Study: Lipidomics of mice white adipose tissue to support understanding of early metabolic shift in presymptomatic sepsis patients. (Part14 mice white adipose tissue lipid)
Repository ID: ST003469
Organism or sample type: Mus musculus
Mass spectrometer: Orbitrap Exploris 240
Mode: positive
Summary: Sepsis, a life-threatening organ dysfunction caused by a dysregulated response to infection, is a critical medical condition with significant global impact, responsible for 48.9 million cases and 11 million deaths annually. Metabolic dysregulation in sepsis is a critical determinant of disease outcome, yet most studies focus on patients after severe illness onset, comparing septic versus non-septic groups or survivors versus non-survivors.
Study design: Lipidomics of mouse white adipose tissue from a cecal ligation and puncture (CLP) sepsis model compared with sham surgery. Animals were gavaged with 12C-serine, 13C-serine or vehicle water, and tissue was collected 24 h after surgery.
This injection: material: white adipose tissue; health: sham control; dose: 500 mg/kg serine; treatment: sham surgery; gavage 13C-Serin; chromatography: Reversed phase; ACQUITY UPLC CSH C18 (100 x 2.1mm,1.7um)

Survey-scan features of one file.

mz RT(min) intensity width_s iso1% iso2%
361.274 13.51 3.2e6 4 36 -
548.504 13.51 2.8e6 5 38 -
610.577 13.51 2.5e6 4 35 -
618.582 13.51 2.5e6 4 50 21
240.269 13.51 2.4e6 5 25 -
449.363 13.51 2.4e6 3 - -
817.652 13.51 2.4e6 4 49 -
812.699 13.51 2.2e6 4 - -
592.566 13.51 1.7e6 4 55 -
601.519 13.51 1.6e6 4 43 -
1196.220 13.51 1.3e6 27 69 42
1194.220 13.51 1.2e6 21 - -
450.366 13.51 1.2e6 3 - -
381.300 13.51 1.1e6 6 - -
824.654 13.51 9.4e5 4 - -
817.703 13.51 8.3e5 2 - -
811.696 13.51 8.1e5 4 - -
636.592 13.52 4.3e6 5 42 -
809.696 13.52 3.2e6 5 - -
203.086 13.52 2.3e6 5 - -
351.253 13.52 1.2e6 4 - -
765.601 13.52 8.2e5 3 - -
801.684 13.52 7.4e5 8 - -
1421.090 13.52 6.8e5 3 - -
840.647 13.54 1.9e6 5 - -
758.588 13.54 1.3e6 3 - -
741.542 13.54 1.2e6 6 - -
467.410 13.54 7.3e5 3 - -
505.462 13.54 7.1e5 3 - -
683.523 13.55 4.8e6 4 42 -
916.679 13.55 2.2e6 5 46 -
387.290 13.55 1.3e6 3 - -
656.560 13.55 1.3e6 4 57 -
647.580 13.55 1.2e6 4 - -
515.446 13.55 1.2e6 6 - -
687.576 13.55 1.2e6 7 - -
743.559 13.56 3.4e6 4 63 -
589.481 13.56 2.7e6 5 42 -
760.587 13.56 1.9e6 6 47 -
257.211 13.56 1.8e6 4 - -
752.555 13.56 1.7e6 3 53 -
629.551 13.56 1.7e6 4 - -
630.548 13.56 1.4e6 4 22 -
311.258 13.56 8.3e5 5 - -
507.477 13.56 7.8e5 3 - -
1059.258 13.56 6.8e5 5 77 -
1022.379 13.57 3.0e6 3 81 89
994.348 13.57 2.6e6 3 77 74
989.237 13.57 2.4e6 8 - -
567.498 13.57 2.3e6 7 47 -
665.511 13.57 2.1e6 5 - -
1138.251 13.57 1.6e6 9 52 -
669.507 13.57 1.1e6 3 - -
872.719 13.57 9.8e5 3 - -
1192.318 13.57 8.0e5 3 - -
605.454 13.57 7.1e5 3 - -
586.531 13.57 6.9e5 4 - -
893.298 13.57 6.8e5 3 - -
664.551 13.58 6.3e6 5 51 -
615.496 13.58 5.5e6 5 43 -
355.321 13.58 4.4e6 5 35 -
631.470 13.58 1.6e6 4 - -
806.628 13.58 1.5e6 3 39 -
701.568 13.58 1.4e6 3 - -
339.290 13.58 9.3e5 9 - -
890.664 13.59 4.9e6 4 75 23
507.513 13.59 4.2e6 5 36 -
780.591 13.59 3.8e6 5 58 -
696.614 13.59 3.7e6 4 35 -
749.512 13.59 3.6e6 4 51 -
491.446 13.59 2.7e6 3 50 -
525.524 13.59 2.6e6 5 36 -
667.607 13.59 2.5e6 4 30 -
824.615 13.59 2.3e6 5 62 -
672.525 13.59 2.2e6 3 28 -
652.587 13.59 2.0e6 4 53 -
688.586 13.59 1.8e6 4 35 -
355.284 13.59 1.3e6 6 - -
643.527 13.59 9.2e5 5 - -
752.673 13.59 8.3e5 6 - -
593.513 13.59 7.9e5 6 - -
897.638 13.59 7.1e5 3 - -
831.695 13.60 2.7e6 4 62 -
770.629 13.60 2.1e6 4 - -
355.070 13.60 1.2e6 5 - -
299.062 13.60 1.2e6 3 - -
676.623 13.60 8.9e5 3 - -
912.601 13.60 8.7e5 3 - -
268.978 13.60 8.3e5 4 - -
665.625 13.60 8.0e5 6 - -
815.639 13.60 7.7e5 6 - -
828.692 13.61 5.6e6 5 51 22
1188.365 13.61 5.4e6 4 103 102
741.543 13.61 4.0e6 3 45 -
684.591 13.61 3.6e6 4 38 15
1167.256 13.61 3.0e6 4 99 97
1187.351 13.61 2.3e6 5 - -
809.651 13.61 2.3e6 4 39 -
850.674 13.61 2.2e6 3 47 -
1148.159 13.61 2.0e6 3 - -
1147.495 13.61 1.7e6 3 - -
920.637 13.61 1.7e6 5 70 -
477.394 13.61 1.4e6 4 - -
359.028 13.61 1.2e6 5 - -
819.657 13.61 1.0e6 7 - -
1173.337 13.61 8.3e5 4 - -
1252.283 13.61 7.7e5 25 - -
762.662 13.62 4.8e6 3 57 -
812.614 13.62 1.8e6 4 - -
735.696 13.62 1.3e6 3 - -
838.630 13.62 7.5e5 12 - -
493.462 13.63 4.0e6 7 37 -
925.271 13.63 3.3e6 5 81 49
625.517 13.63 3.1e6 3 46 -
924.270 13.63 3.0e6 5 - -
614.536 13.63 6.7e5 3 - -
540.535 13.64 5.8e6 4 44 -
596.598 13.64 5.6e6 4 46 -
586.542 13.64 5.1e6 4 46 -
764.677 13.64 4.0e6 4 49 -
591.496 13.64 3.7e6 3 38 -
743.558 13.64 3.5e6 4 - -
721.538 13.64 2.9e6 3 - -
651.496 13.64 2.5e6 3 37 -
403.284 13.64 1.8e6 5 - -
313.274 13.64 1.1e6 7 - -
361.274 13.64 1.1e6 5 - -
545.490 13.64 1.1e6 3 49 -
582.583 13.64 1.1e6 5 - -
667.471 13.64 9.0e5 3 - -
568.565 13.64 8.8e5 5 - -
766.652 13.64 8.2e5 5 - -
287.237 13.64 7.0e5 3 - -
551.503 13.65 5.2e6 4 40 -
1135.254 13.65 4.2e6 5 80 64
1134.255 13.65 3.3e6 6 - -
814.284 13.65 2.8e6 3 73 67
751.664 13.65 2.4e6 4 - -
1191.315 13.65 1.5e6 3 109 68
1260.036 13.65 1.5e6 5 - -
1210.019 13.65 1.2e6 3 - -
682.575 13.65 1.1e6 3 - -
566.550 13.65 9.5e5 7 - -
505.461 13.65 7.7e5 3 - -
646.577 13.66 5.6e6 4 48 15
619.530 13.66 5.6e6 4 43 -
379.284 13.66 4.6e6 4 - -
629.551 13.66 3.6e6 4 57 17
872.638 13.66 2.0e6 6 - -
826.675 13.66 1.9e6 4 45 -
682.634 13.66 1.7e6 4 58 -
651.532 13.66 1.1e6 4 - -
1304.066 13.66 8.9e5 3 - -
365.320 13.66 7.1e5 3 - -
1384.087 13.68 4.1e6 3 76 44
596.526 13.68 2.4e6 11 52 -
1354.076 13.68 2.3e6 5 101 47
1290.046 13.68 2.1e6 3 96 -
411.347 13.68 1.7e6 4 - -
677.586 13.68 1.3e6 7 - -
567.499 13.69 4.4e6 4 38 -
800.663 13.69 4.2e6 3 52 -
1448.118 13.69 3.7e6 3 88 48
203.081 13.69 1.3e6 11 - -
742.282 13.69 1.3e6 3 74 -
475.378 13.69 1.0e6 8 50 -
738.624 13.69 7.0e5 3 - -
341.305 13.70 5.8e6 4 29 -
846.623 13.70 4.9e6 5 66 -
771.624 13.70 2.8e6 5 - -
589.481 13.70 2.5e6 4 41 -
507.477 13.70 1.8e6 4 46 -
626.572 13.70 1.3e6 4 39 -
1386.195 13.70 1.1e6 5 90 -
878.722 13.70 9.6e5 3 - -
839.700 13.70 8.4e5 5 - -
690.567 13.71 3.8e6 9 - -
666.640 13.71 3.1e6 4 - -
640.585 13.71 2.3e6 7 47 -
822.660 13.71 2.3e6 4 - -
617.512 13.71 1.9e6 3 40 -
640.624 13.71 1.8e6 3 42 -
556.530 13.71 1.4e6 11 54 -
874.635 13.71 9.7e5 5 51 -
628.588 13.71 8.9e5 5 - -
1445.258 13.71 8.4e5 4 92 -
572.525 13.72 1.9e6 5 - -
665.512 13.72 1.7e6 4 - -
577.519 13.72 1.0e6 5 - -
677.512 13.72 7.9e5 8 - -
555.498 13.72 7.4e5 6 - -
744.614 13.73 4.4e6 5 - -
667.528 13.73 3.3e6 5 49 11
721.540 13.73 3.0e6 4 52 -
780.707 13.73 2.6e6 4 42 -
704.619 13.73 2.1e6 7 51 -
676.588 13.73 1.9e6 4 - -
1436.117 13.73 1.6e6 3 92 51
696.649 13.73 1.5e6 4 52 -
1425.122 13.73 1.2e6 3 - -
